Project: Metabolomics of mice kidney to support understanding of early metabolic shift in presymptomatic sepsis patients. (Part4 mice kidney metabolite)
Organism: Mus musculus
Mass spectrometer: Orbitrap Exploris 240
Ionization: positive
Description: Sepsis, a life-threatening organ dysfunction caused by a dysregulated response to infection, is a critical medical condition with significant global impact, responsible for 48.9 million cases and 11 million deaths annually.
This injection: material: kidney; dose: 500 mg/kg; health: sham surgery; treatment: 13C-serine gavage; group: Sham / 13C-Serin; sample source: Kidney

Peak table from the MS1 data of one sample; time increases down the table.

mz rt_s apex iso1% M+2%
798.947 391 5.6e5 - -
409.242 391 5.2e5 - -
541.608 391 5.2e5 107 -
616.331 391 5.0e5 - -
130.086 391 5.0e5 - -
309.145 391 4.9e5 - -
584.310 391 4.9e5 56 -
414.248 391 3.5e5 - -
452.502 391 3.3e5 53 -
200.128 391 3.1e5 - -
808.419 391 2.2e5 - -
789.938 391 2.0e5 - -
636.357 392 1.2e6 80 -
529.303 392 8.3e5 - -
526.961 392 7.6e5 110 -
166.086 392 7.2e5 - -
497.620 392 7.0e5 91 -
288.192 392 6.6e5 - -
606.357 392 6.4e5 - -
297.127 392 6.3e5 - -
665.369 392 6.0e5 - -
745.927 392 5.7e5 72 -
533.349 392 5.6e5 61 -
508.238 392 4.4e5 - -
673.358 392 4.4e5 - -
486.257 392 4.2e5 - -
174.149 392 4.2e5 - -
484.276 392 4.2e5 - -
811.907 392 3.6e5 94 -
606.608 392 3.6e5 - -
185.128 392 3.2e5 - -
762.779 392 2.9e5 - -
641.364 392 2.8e5 - -
328.708 392 2.2e5 - -
669.697 392 2.0e5 130 -
762.398 392 1.9e5 - -
534.296 393 1.2e6 56 -
386.719 393 1.0e6 52 -
682.380 393 1.0e6 50 -
296.158 393 9.1e5 - -
491.250 393 8.2e5 - -
682.130 393 7.8e5 97 -
601.288 393 7.3e5 56 -
624.843 393 4.9e5 - -
429.584 393 4.4e5 - -
360.213 393 4.2e5 - -
909.170 393 4.2e5 107 -
636.825 393 4.2e5 - -
414.188 393 4.1e5 - -
477.519 393 3.0e5 - -
388.185 393 2.9e5 - -
684.412 393 2.1e5 - -
379.196 393 2.0e5 - -
679.415 393 2.0e5 - -
658.698 393 9.3e5 124 -
257.150 393 9.2e5 - -
256.166 393 9.2e5 - -
264.146 393 8.1e5 - -
503.325 393 6.3e5 - -
345.213 393 5.9e5 - -
630.328 393 4.9e5 70 -
738.715 393 4.3e5 104 -
659.701 393 3.3e5 - -
741.692 393 3.1e5 - -
587.984 393 3.0e5 - -
701.404 393 2.7e5 - -
690.132 393 2.7e5 - -
530.283 393 2.6e5 - -
505.322 393 1.9e5 - -
478.272 394 1.4e6 - -
586.979 394 8.7e5 89 -
488.308 394 7.1e5 - -
594.351 394 4.7e5 - -
683.730 394 4.6e5 - -
405.253 394 4.5e5 - -
364.227 394 3.1e5 - -
575.322 394 2.7e5 - -
253.100 394 2.7e5 - -
573.846 394 2.4e5 - -
405.214 394 1.8e5 - -
132.102 395 1.7e6 - -
253.152 395 1.7e6 - -
656.350 395 1.3e6 62 -
578.359 395 1.2e6 52 -
775.406 395 8.0e5 142 -
332.218 395 6.5e5 - -
461.334 395 5.2e5 - -
326.148 395 4.7e5 - -
620.339 395 3.6e5 - -
690.382 395 2.7e5 - -
835.451 395 2.3e5 - -
201.123 395 2.2e5 - -
548.974 395 2.1e5 - -
223.154 395 2.1e5 - -
729.866 395 2.0e5 - -
687.629 395 1.9e5 - -
260.161 395 1.6e6 - -
329.150 395 1.5e6 - -
282.143 395 1.2e6 - -
295.165 395 1.1e6 - -
874.831 395 7.9e5 - -
697.705 395 7.8e5 115 -
475.350 395 7.7e5 - -
875.232 395 6.0e5 - -
875.033 395 6.0e5 - -
729.027 395 4.2e5 119 -
318.203 395 4.0e5 - -
729.194 395 4.0e5 - -
199.180 395 3.2e5 - -
874.431 395 2.6e5 - -
807.403 395 2.5e5 - -
511.347 396 1.8e6 - -
558.832 396 1.5e6 73 -
489.275 396 1.4e6 58 -
703.900 396 1.3e6 78 -
472.325 396 1.2e6 - -
846.469 396 1.1e6 110 -
371.235 396 7.9e5 - -
654.027 396 7.4e5 105 -
469.602 396 6.4e5 85 -
399.260 396 5.3e5 - -
781.409 396 4.3e5 - -
283.142 396 3.8e5 - -
636.702 396 3.2e5 - -
877.834 396 3.0e5 - -
704.134 396 3.0e5 - -
796.801 396 2.9e5 - -
430.275 397 1.6e6 77 -
336.192 397 1.6e6 17 -
256.166 397 1.5e6 - -
296.158 397 1.3e6 - -
331.989 397 1.3e6 75 -
302.208 397 9.8e5 - -
346.234 397 9.4e5 - -
712.869 397 9.0e5 93 -
637.348 397 8.0e5 115 -
511.794 397 6.3e5 58 -
433.748 397 6.3e5 - -
324.190 397 6.1e5 - -
497.480 397 5.9e5 72 -
574.319 397 5.9e5 56 -
358.174 397 5.8e5 - -
288.192 397 5.6e5 - -
637.078 397 5.3e5 39 -
368.216 397 5.0e5 - -
853.833 397 4.9e5 - -
490.288 397 4.3e5 - -
546.268 397 4.3e5 - -
171.113 397 4.0e5 - -
310.174 397 3.6e5 - -
797.000 397 3.3e5 - -
853.708 397 3.1e5 - -
247.144 397 2.8e5 - -
938.845 397 2.5e5 - -
797.200 397 2.0e5 - -
759.406 397 2.0e5 - -
877.434 397 1.8e5 - -
413.756 397 1.3e6 42 -
518.801 397 1.3e6 62 -
561.299 397 1.2e6 44 -
848.767 397 7.9e5 135 -
478.266 397 7.1e5 59 -
716.895 397 6.3e5 - -
758.964 397 5.7e5 - -
759.186 397 5.6e5 - -
759.075 397 4.8e5 - -
187.096 397 2.9e5 - -
389.240 397 2.7e5 - -
709.386 397 2.6e5 - -
411.221 397 2.0e5 - -
794.925 397 1.9e5 - -
171.101 397 1.8e5 - -
553.660 398 1.7e6 101 -
373.245 398 1.4e6 - -
255.132 398 1.3e6 - -
561.049 398 1.2e6 79 -
829.986 398 7.9e5 76 -
524.794 398 7.3e5 - -
853.774 398 7.0e5 - -
747.729 398 6.3e5 102 -
568.346 398 5.4e5 58 -
580.070 398 4.7e5 - -
599.362 398 3.4e5 - -
772.757 398 3.4e5 94 -
485.801 398 3.2e5 - -
845.438 398 2.1e5 - -
393.755 398 1.8e5 - -
76.039 399 1.6e6 - -
671.446 399 1.5e6 - -
346.180 399 1.5e6 - -
623.843 399 1.4e6 47 -
746.134 399 1.0e6 98 -
623.592 399 9.5e5 111 -
216.063 399 9.0e5 - -
560.103 399 7.9e5 - -
559.853 399 7.5e5 69 -
657.675 399 7.2e5 113 -
831.414 399 6.3e5 - -
831.218 399 6.2e5 - -
831.618 399 6.0e5 - -
157.133 399 5.6e5 - -
640.579 399 5.5e5 - -
395.227 399 5.4e5 - -
514.981 399 5.2e5 115 -
854.108 399 4.4e5 - -
499.275 399 3.6e5 - -
678.333 399 3.3e5 - -
831.120 399 3.2e5 93 -
640.832 399 3.0e5 - -
560.605 399 2.6e5 - -
474.287 399 2.5e5 - -
771.229 399 2.3e5 - -
668.875 399 1.8e6 69 -
608.297 399 7.0e5 - -
662.346 399 6.7e5 125 -
607.848 399 5.1e5 79 -
359.229 399 5.1e5 - -
413.276 399 5.0e5 - -
888.188 399 4.8e5 - -
334.179 399 4.4e5 - -
666.644 399 3.5e5 - -
707.429 399 3.3e5 - -
651.707 399 2.7e5 120 -
350.206 399 2.7e5 - -
356.161 399 2.0e5 - -
197.128 399 1.9e5 - -
203.139 400 1.5e6 - -
338.205 400 1.4e6 18 -
318.202 400 8.1e5 - -
225.121 400 7.3e5 - -
382.245 400 7.2e5 - -
754.918 400 6.4e5 - -
516.339 400 6.2e5 - -
665.023 400 6.0e5 115 -
612.312 400 5.4e5 100 -
598.657 400 5.1e5 84 -
906.975 400 4.3e5 114 -
704.894 400 3.1e5 - -
547.293 400 1.9e5 - -
825.954 401 9.7e5 80 -
458.297 401 8.8e5 - -
290.150 401 8.3e5 - -
669.850 401 6.5e5 - -
715.925 401 6.3e5 - -
521.748 401 4.2e5 - -
435.273 401 4.0e5 - -
346.197 401 3.7e5 - -
392.218 401 2.6e5 - -
480.280 401 2.5e5 - -
172.097 401 1.2e6 - -
261.144 401 9.5e5 - -
601.356 401 8.1e5 64 -
463.751 401 6.9e5 - -
590.028 401 6.4e5 65 -
727.633 401 5.3e5 - -
727.382 401 4.9e5 - -
813.929 401 4.7e5 - -
786.156 401 3.4e5 - -
560.402 401 3.2e5 - -
435.258 401 2.6e5 - -
725.468 401 1.9e5 - -
375.130 402 1.8e6 - -
583.311 402 1.8e6 - -
226.081 402 1.4e6 - -
804.665 402 9.2e5 - -
397.112 402 9.1e5 - -
207.057 402 8.9e5 - -
804.414 402 8.8e5 58 -
599.653 402 7.6e5 98 -
711.926 402 6.5e5 - -
289.116 402 6.4e5 - -
241.094 402 5.8e5 - -
784.071 402 5.4e5 - -
609.656 402 5.2e5 115 -
160.076 402 5.0e5 - -
360.213 402 4.8e5 - -
185.128 402 4.4e5 - -
588.306 402 4.4e5 - -
765.404 402 4.4e5 - -
605.853 402 4.1e5 - -
537.302 402 3.0e5 - -
779.085 402 2.9e5 189 -
899.473 402 2.7e5 - -
600.654 402 2.6e5 - -
588.555 402 2.2e5 - -
732.682 402 2.1e5 - -
199.126 402 1.9e5 - -
674.051 403 1.2e6 122 -
332.218 403 1.0e6 - -
412.210 403 8.9e5 - -
671.158 403 7.7e5 - -
586.063 403 7.4e5 83 -
336.138 403 6.6e5 - -
505.790 403 6.5e5 64 -
670.657 403 5.7e5 - -
732.182 403 5.5e5 - -
375.203 403 5.0e5 - -
506.041 403 4.9e5 - -
781.082 403 4.8e5 139 -
655.345 403 4.8e5 - -
354.200 403 4.4e5 - -
732.434 403 3.8e5 - -
789.413 403 3.5e5 - -
393.757 403 3.3e5 - -
804.163 403 3.0e5 - -
893.872 403 3.0e5 159 -
660.143 403 2.7e5 - -
724.406 403 2.5e5 - -
549.309 403 2.5e5 - -
749.395 403 2.1e5 - -
894.876 403 2.0e5 - -
520.333 403 1.8e6 - -
695.919 403 1.4e6 137 -
670.911 403 1.2e6 53 -
297.142 403 1.0e6 - -
586.314 403 9.7e5 - -
627.346 403 6.3e5 - -
430.265 403 5.0e5 - -
559.343 403 4.6e5 - -
927.557 403 3.6e5 202 -
73.065 403 2.8e5 - -
724.205 403 2.4e5 - -
622.344 403 2.3e5 - -
484.315 403 2.3e5 - -
709.395 403 2.1e5 - -
269.147 404 1.2e6 - -
504.310 404 1.0e6 - -
309.181 404 7.7e5 - -
723.805 404 5.9e5 - -
275.113 404 5.5e5 - -
723.604 404 5.1e5 - -
687.405 404 5.0e5 - -
735.687 404 4.8e5 - -
407.265 404 4.8e5 - -
702.717 404 4.4e5 127 -
186.149 404 4.3e5 - -
591.808 404 4.2e5 - -
557.137 404 4.1e5 - -
627.095 404 4.0e5 98 -
724.006 404 3.4e5 - -
735.939 404 3.3e5 - -
710.378 404 2.8e5 - -
904.505 404 2.8e5 - -
394.197 404 2.0e5 - -
417.234 404 1.8e5 - -
679.757 405 1.4e6 98 -
510.320 405 1.0e6 - -
510.069 405 7.9e5 60 -
357.215 405 7.6e5 45 -
713.423 405 6.9e5 35 -
373.245 405 5.3e5 - -
699.674 405 4.2e5 - -
684.401 405 3.9e5 47 -
774.032 405 3.1e5 - -
456.603 405 3.0e5 - -
366.202 405 3.0e5 - -
548.303 405 3.0e5 - -
730.064 405 3.0e5 148 -
744.061 405 2.9e5 - -
378.204 405 2.6e5 - -
633.367 405 2.5e5 - -
524.830 405 2.5e5 85 -
578.338 405 2.1e5 - -
261.144 405 9.1e5 - -
662.884 405 7.2e5 75 -
132.102 405 5.6e5 - -
380.218 405 5.3e5 - -
499.804 405 5.2e5 - -
285.124 405 4.4e5 - -
593.667 405 4.3e5 - -
402.200 405 4.0e5 - -
340.260 405 4.0e5 - -
807.918 405 3.8e5 64 -
622.054 405 3.8e5 - -
302.149 405 3.8e5 - -
206.154 405 3.6e5 - -
283.126 405 2.7e5 - -
805.421 405 2.2e5 - -
123.117 405 2.2e5 - -
764.919 405 2.0e5 - -
107.085 405 2.0e5 - -
405.215 405 1.9e5 - -
273.121 406 1.5e6 - -
180.102 406 1.3e6 - -
708.563 406 7.7e5 - -
597.838 406 7.5e5 63 -
578.852 406 7.3e5 61 -
600.315 406 6.6e5 33 -
708.764 406 5.9e5 - -
588.995 406 5.2e5 123 -
588.353 406 5.2e5 61 -
190.086 406 4.1e5 - -
630.581 406 3.9e5 - -
577.335 406 3.4e5 - -
708.364 406 3.3e5 - -
550.326 406 2.9e5 81 -
785.434 406 2.4e5 - -
639.345 406 2.4e5 - -
791.424 406 1.9e5 - -
474.295 406 1.8e5 - -
